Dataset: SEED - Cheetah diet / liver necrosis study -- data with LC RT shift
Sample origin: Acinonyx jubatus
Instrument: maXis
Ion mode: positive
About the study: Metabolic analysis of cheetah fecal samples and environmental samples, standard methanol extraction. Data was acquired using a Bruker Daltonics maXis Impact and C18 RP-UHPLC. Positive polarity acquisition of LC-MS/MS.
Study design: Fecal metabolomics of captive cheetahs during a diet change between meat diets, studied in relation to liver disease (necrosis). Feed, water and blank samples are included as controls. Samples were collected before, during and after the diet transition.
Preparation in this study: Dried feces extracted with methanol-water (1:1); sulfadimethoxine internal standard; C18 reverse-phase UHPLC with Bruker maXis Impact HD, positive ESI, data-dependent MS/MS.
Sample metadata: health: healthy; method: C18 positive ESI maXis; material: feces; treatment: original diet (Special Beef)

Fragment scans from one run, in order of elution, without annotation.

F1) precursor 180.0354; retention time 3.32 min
137.017: 66%, 138.021: 5%, 165.012: 100%, 166.016: 8%, 180.036: 11%

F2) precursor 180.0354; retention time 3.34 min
93.045: 5%, 110.007: 4%, 137.017: 63%, 139.011: 4%, 165.012: 100%, 166.016: 6%, 167.008: 4%, 180.037: 10%

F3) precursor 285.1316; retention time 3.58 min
143.062: 4%, 157.076: 4%, 168.057: 4%, 169.066: 7%, 197.059: 16%, 225.055: 18%, 226.093: 4%, 229.086: 18%, 242.058: 36%, 243.062: 7%, 270.053: 100%, 271.056: 9%

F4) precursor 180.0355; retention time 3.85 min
93.045: 6%, 137.017: 80%, 138.020: 5%, 165.012: 100%, 166.014: 7%, 167.007: 4%, 180.035: 11%

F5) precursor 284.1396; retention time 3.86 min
84.079: 5%, 85.027: 12%, 120.046: 6%, 134.946: 5%, 136.077: 35%, 137.082: 9%, 147.054: 8%, 181.042: 6%, 226.102: 8%, 269.117: 59%, 270.121: 8%, 284.142: 100%

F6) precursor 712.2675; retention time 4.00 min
409.234: 4%, 498.226: 2%, 532.202: 2%, 534.249: 10%, 535.255: 3%, 550.215: 54%, 551.218: 18%, 552.216: 5%, 568.229: 9%, 712.267: 100%

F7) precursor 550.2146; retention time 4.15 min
148.004: 9%, 229.152: 4%, 409.236: 10%, 427.252: 4%, 460.254: 5%, 500.217: 5%, 516.235: 6%, 518.227: 8%, 532.204: 13%, 533.217: 4%, 534.245: 5%, 536.236: 17%, 537.242: 7%, 550.215: 100%

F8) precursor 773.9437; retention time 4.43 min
319.243: 6%, 337.253: 26%, 338.257: 7%, 462.268: 100%, 463.271: 31%, 464.270: 9%, 480.278: 26%, 481.281: 8%, 498.288: 12%, 516.300: 4%

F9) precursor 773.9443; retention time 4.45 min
319.243: 6%, 337.253: 26%, 338.257: 7%, 462.268: 100%, 463.271: 30%, 464.269: 9%, 480.279: 26%, 481.282: 8%, 498.288: 14%, 499.292: 4%

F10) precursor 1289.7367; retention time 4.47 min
337.254: 10%, 462.268: 100%, 463.271: 30%, 464.270: 9%, 480.279: 70%, 481.282: 21%, 482.280: 6%, 498.289: 63%, 499.293: 18%, 516.300: 31%, 517.302: 9%, 1031.590: 48%, 1032.594: 27%, 1033.594: 14%

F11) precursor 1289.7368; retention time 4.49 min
337.253: 10%, 462.268: 100%, 463.272: 29%, 464.270: 8%, 480.279: 71%, 481.283: 20%, 482.280: 6%, 498.289: 64%, 499.293: 19%, 516.299: 32%, 517.303: 8%, 1031.590: 48%, 1032.594: 29%, 1033.593: 14%

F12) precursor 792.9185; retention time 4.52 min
319.243: 6%, 337.252: 29%, 338.255: 8%, 462.269: 100%, 463.272: 30%, 464.269: 11%, 480.278: 18%, 498.290: 6%, 500.215: 35%, 501.219: 14%, 518.224: 12%, 538.281: 18%, 554.247: 15%, 560.261: 6%

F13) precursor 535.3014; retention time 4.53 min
126.022: 25%, 148.004: 63%, 319.243: 15%, 337.253: 42%, 395.257: 27%, 410.292: 31%, 413.267: 27%, 462.267: 100%, 463.270: 28%, 484.249: 41%, 500.215: 18%, 502.259: 30%, 520.269: 13%, 535.305: 33%

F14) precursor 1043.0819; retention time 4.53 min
337.253: 14%, 462.268: 100%, 463.272: 28%, 480.278: 57%, 481.281: 17%, 498.288: 41%, 499.292: 11%, 516.301: 18%, 520.274: 16%, 538.282: 86%, 539.285: 22%, 540.280: 8%, 1031.591: 18%, 1032.587: 10%

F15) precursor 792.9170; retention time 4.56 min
337.253: 32%, 338.256: 9%, 462.268: 100%, 463.271: 28%, 464.269: 8%, 480.278: 18%, 500.214: 35%, 501.216: 9%, 502.259: 9%, 518.230: 9%, 520.271: 11%, 538.281: 24%, 554.249: 16%, 560.262: 8%

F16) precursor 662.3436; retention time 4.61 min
126.022: 9%, 208.064: 6%, 319.243: 4%, 337.253: 19%, 338.257: 5%, 462.267: 100%, 463.271: 30%, 464.269: 8%, 480.278: 21%, 481.281: 6%

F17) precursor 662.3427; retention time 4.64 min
126.022: 9%, 208.065: 5%, 319.242: 4%, 337.253: 23%, 338.255: 4%, 462.268: 100%, 463.269: 33%, 464.270: 8%, 480.279: 22%, 481.281: 5%

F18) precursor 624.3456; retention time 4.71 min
429.300: 5%, 477.990: 4%, 540.006: 11%, 622.029: 100%

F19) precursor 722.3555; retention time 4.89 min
148.004: 34%, 417.276: 13%, 434.303: 5%, 542.291: 68%, 543.295: 18%, 544.302: 5%, 558.286: 8%, 560.300: 100%, 561.302: 34%, 562.309: 13%, 597.344: 4%, 722.358: 6%

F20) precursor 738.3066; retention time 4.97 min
109.027: 38%, 127.042: 27%, 169.049: 73%, 423.074: 37%, 441.094: 23%, 464.288: 24%, 488.235: 31%, 497.082: 64%, 523.133: 18%, 538.247: 46%, 558.261: 26%, 559.272: 19%, 576.269: 100%, 577.263: 23%

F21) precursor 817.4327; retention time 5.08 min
70.066: 5%, 199.016: 6%, 450.218: 5%, 623.397: 13%, 624.394: 10%, 641.357: 7%, 641.401: 16%, 642.402: 8%, 643.403: 5%, 817.433: 100%

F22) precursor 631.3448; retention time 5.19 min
123.122: 2%, 131.084: 2%, 169.050: 2%, 191.184: 2%, 299.135: 3%, 386.169: 2%, 427.161: 3%, 437.313: 3%, 455.319: 3%, 469.285: 2%, 585.349: 2%, 593.239: 4%, 596.295: 2%, 631.346: 100%

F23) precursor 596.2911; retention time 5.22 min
177.127: 3%, 299.139: 3%, 379.295: 2%, 395.294: 2%, 397.311: 5%, 398.312: 3%, 415.321: 2%, 431.318: 7%, 432.321: 3%, 576.276: 2%, 578.285: 12%, 579.295: 3%, 594.278: 15%, 596.293: 100%

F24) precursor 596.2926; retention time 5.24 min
171.116: 7%, 173.094: 7%, 227.142: 8%, 267.177: 11%, 269.194: 10%, 379.300: 23%, 380.304: 7%, 397.310: 100%, 398.315: 32%, 399.322: 8%, 415.319: 29%, 433.330: 22%, 594.277: 51%, 596.287: 28%

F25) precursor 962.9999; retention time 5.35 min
85.028: 23%, 129.055: 69%, 147.066: 44%, 423.364: 49%, 441.370: 29%, 481.084: 18%, 491.241: 33%, 491.742: 20%, 500.245: 36%, 500.747: 30%, 507.131: 100%, 541.108: 16%, 660.289: 19%, 835.410: 22%

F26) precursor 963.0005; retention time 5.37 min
85.031: 9%, 129.054: 17%, 147.065: 18%, 203.180: 10%, 331.102: 9%, 423.366: 21%, 424.362: 8%, 441.376: 12%, 445.134: 10%, 491.742: 8%, 500.248: 12%, 507.134: 100%, 541.116: 10%, 889.476: 8%

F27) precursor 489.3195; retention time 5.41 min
85.029: 11%, 131.085: 7%, 141.007: 6%, 279.042: 12%, 313.135: 5%, 335.025: 7%, 453.280: 5%, 486.368: 6%, 487.315: 6%, 489.317: 100%

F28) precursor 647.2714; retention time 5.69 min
190.086: 6%, 205.097: 9%, 255.119: 7%, 286.129: 6%, 299.139: 100%, 300.142: 24%, 301.118: 10%, 327.132: 8%, 329.149: 6%, 331.131: 5%, 441.168: 13%, 442.171: 7%, 443.182: 13%, 647.273: 46%

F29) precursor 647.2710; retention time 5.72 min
205.097: 7%, 255.114: 8%, 273.127: 6%, 286.133: 7%, 299.139: 100%, 300.143: 20%, 301.118: 8%, 301.151: 6%, 327.135: 13%, 329.150: 7%, 331.128: 6%, 441.168: 14%, 443.179: 17%, 647.272: 40%

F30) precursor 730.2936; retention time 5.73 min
313.156: 14%, 536.234: 100%, 537.239: 27%, 538.232: 11%, 542.248: 5%, 554.245: 68%, 555.251: 17%, 556.245: 9%, 730.292: 44%

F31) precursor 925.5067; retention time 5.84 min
127.040: 12%, 141.018: 15%, 145.050: 37%, 159.031: 9%, 163.060: 10%, 177.165: 9%, 203.180: 9%, 217.197: 14%, 405.352: 31%, 406.356: 10%, 423.362: 100%, 424.366: 32%, 922.014: 66%, 923.012: 21%

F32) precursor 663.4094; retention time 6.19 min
174.059: 12%, 189.073: 8%, 191.086: 12%, 217.061: 9%, 282.283: 11%, 313.154: 30%, 314.159: 12%, 323.100: 10%, 329.150: 9%, 457.193: 8%, 487.377: 100%, 488.380: 27%, 661.282: 20%, 663.413: 13%

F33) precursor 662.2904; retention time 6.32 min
190.086: 5%, 255.114: 11%, 283.109: 5%, 299.140: 5%, 300.148: 6%, 313.156: 100%, 314.159: 18%, 315.134: 7%, 329.151: 5%, 341.152: 12%, 455.183: 14%, 456.188: 4%, 457.199: 13%, 662.290: 18%

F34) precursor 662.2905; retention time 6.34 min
190.088: 6%, 205.099: 5%, 255.113: 12%, 300.148: 5%, 313.156: 100%, 314.160: 23%, 315.134: 9%, 329.150: 7%, 340.143: 5%, 341.149: 9%, 427.186: 5%, 455.183: 13%, 457.199: 12%, 662.289: 13%

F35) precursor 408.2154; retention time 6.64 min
335.190: 3%, 408.215: 100%

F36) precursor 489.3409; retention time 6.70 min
385.086: 4%, 489.342: 100%

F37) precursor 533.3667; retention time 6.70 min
195.004: 7%, 306.243: 6%, 337.275: 5%, 401.282: 7%, 531.279: 10%, 533.367: 100%

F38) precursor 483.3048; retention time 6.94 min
480.289: 5%, 483.304: 100%

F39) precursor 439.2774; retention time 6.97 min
135.002: 6%, 149.099: 6%, 337.207: 6%, 436.265: 11%, 436.774: 12%, 439.276: 100%

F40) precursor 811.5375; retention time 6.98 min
811.392: 2%, 811.539: 100%

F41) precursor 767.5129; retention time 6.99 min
767.374: 1%, 767.513: 100%

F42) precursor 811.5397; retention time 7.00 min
89.061: 2%, 198.977: 1%, 679.465: 2%, 811.539: 100%

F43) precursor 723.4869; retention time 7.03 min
721.422: 2%, 723.488: 100%

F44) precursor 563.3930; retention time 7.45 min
97.066: 16%, 133.103: 5%, 147.118: 7%, 177.128: 20%, 189.130: 4%, 217.160: 5%, 287.272: 5%, 325.286: 5%, 365.319: 9%, 383.331: 52%, 384.337: 15%, 401.340: 100%, 402.346: 31%, 403.354: 7%

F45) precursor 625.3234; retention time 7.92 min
477.990: 5%, 540.007: 13%, 541.009: 4%, 558.017: 5%, 622.029: 100%, 623.031: 27%

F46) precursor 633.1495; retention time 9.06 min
223.061: 8%, 227.041: 2%, 268.996: 2%, 283.051: 3%, 285.014: 2%, 299.064: 2%, 301.060: 3%, 302.060: 2%, 355.069: 5%, 356.075: 2%, 357.071: 4%, 358.063: 2%, 362.025: 2%, 633.150: 100%

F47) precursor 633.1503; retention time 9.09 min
179.074: 4%, 197.078: 5%, 225.045: 6%, 299.059: 5%, 301.215: 4%, 355.071: 5%, 357.067: 5%, 633.149: 100%

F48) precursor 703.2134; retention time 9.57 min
184.897: 16%, 207.035: 14%, 223.060: 40%, 225.045: 44%, 281.049: 17%, 285.013: 24%, 299.064: 51%, 355.070: 100%, 356.071: 23%, 359.029: 48%, 360.026: 16%, 371.101: 23%, 429.094: 30%, 701.403: 15%

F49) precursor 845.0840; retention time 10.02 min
123.042: 8%, 209.081: 13%, 218.119: 7%, 385.189: 7%, 843.566: 12%, 845.080: 100%

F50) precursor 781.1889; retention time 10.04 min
123.044: 3%, 223.063: 6%, 281.051: 4%, 285.012: 2%, 297.087: 2%, 299.065: 4%, 301.060: 3%, 341.017: 3%, 355.071: 12%, 356.073: 5%, 357.067: 2%, 360.030: 3%, 371.103: 2%, 781.187: 100%

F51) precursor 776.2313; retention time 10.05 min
149.046: 19%, 223.065: 27%, 266.996: 12%, 281.051: 13%, 285.009: 28%, 299.059: 27%, 355.070: 100%, 356.068: 26%, 357.066: 19%, 359.028: 28%, 360.033: 17%, 371.101: 24%, 372.102: 20%, 430.090: 16%

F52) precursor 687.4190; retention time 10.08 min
184.888: 6%, 223.095: 5%, 311.142: 5%, 323.151: 5%, 684.441: 6%, 685.438: 31%, 685.543: 5%, 687.415: 100%

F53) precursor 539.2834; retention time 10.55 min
123.040: 7%, 179.068: 7%, 193.086: 8%, 195.099: 12%, 223.095: 8%, 237.109: 14%, 251.127: 13%, 277.139: 8%, 282.281: 25%, 295.119: 7%, 299.308: 9%, 537.248: 21%, 537.339: 100%, 539.281: 8%

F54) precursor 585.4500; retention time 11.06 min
115.965: 8%, 158.967: 8%, 193.085: 8%, 195.099: 11%, 209.081: 12%, 253.106: 11%, 255.123: 10%, 271.111: 7%, 293.135: 7%, 295.156: 10%, 582.295: 7%, 582.376: 26%, 583.388: 7%, 585.449: 100%

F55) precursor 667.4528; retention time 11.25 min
90.976: 5%, 123.043: 5%, 177.089: 5%, 181.049: 5%, 181.086: 13%, 193.081: 4%, 209.077: 11%, 253.101: 5%, 293.131: 6%, 312.296: 5%, 337.168: 6%, 367.167: 6%, 397.188: 5%, 667.456: 100%

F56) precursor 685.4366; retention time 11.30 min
685.436: 100%

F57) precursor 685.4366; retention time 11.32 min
685.436: 100%

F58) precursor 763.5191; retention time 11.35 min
101.071: 100%, 102.072: 6%, 123.045: 6%, 132.987: 5%, 158.965: 12%, 181.086: 7%, 209.078: 6%, 211.087: 5%, 226.943: 5%, 233.032: 5%, 321.169: 6%, 323.147: 5%, 663.440: 5%, 664.323: 5%

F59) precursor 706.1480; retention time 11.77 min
123.039: 6%, 132.987: 7%, 147.014: 6%, 158.965: 26%, 195.101: 7%, 205.050: 5%, 216.925: 6%, 226.951: 41%, 237.107: 5%, 272.049: 5%, 279.194: 7%, 371.182: 5%, 703.494: 5%, 706.147: 100%

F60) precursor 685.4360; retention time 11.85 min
90.977: 3%, 123.041: 5%, 132.987: 5%, 158.966: 11%, 165.054: 3%, 191.068: 3%, 197.080: 3%, 216.926: 3%, 226.951: 8%, 336.986: 3%, 682.428: 3%, 683.355: 3%, 683.466: 3%, 685.437: 100%

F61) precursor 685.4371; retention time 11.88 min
90.977: 3%, 123.044: 5%, 158.962: 8%, 195.105: 4%, 197.079: 4%, 216.924: 9%, 218.917: 4%, 226.952: 8%, 237.109: 6%, 343.219: 4%, 683.341: 7%, 683.445: 4%, 683.623: 4%, 685.437: 100%

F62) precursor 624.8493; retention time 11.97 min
158.965: 5%, 216.925: 5%, 226.950: 8%, 540.008: 10%, 622.029: 100%, 623.034: 16%

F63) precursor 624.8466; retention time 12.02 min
158.964: 7%, 216.924: 5%, 226.953: 8%, 477.991: 6%, 540.006: 11%, 622.030: 100%, 623.031: 15%

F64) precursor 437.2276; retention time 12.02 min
80.949: 25%, 90.976: 35%, 107.966: 34%, 132.987: 24%, 137.060: 24%, 162.999: 100%, 181.082: 19%, 195.969: 19%, 207.099: 26%, 223.094: 33%, 237.110: 42%, 365.154: 22%, 435.187: 39%, 435.221: 83%

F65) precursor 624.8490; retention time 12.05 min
158.965: 5%, 216.922: 6%, 226.950: 8%, 477.989: 5%, 540.008: 12%, 622.029: 100%, 623.031: 14%
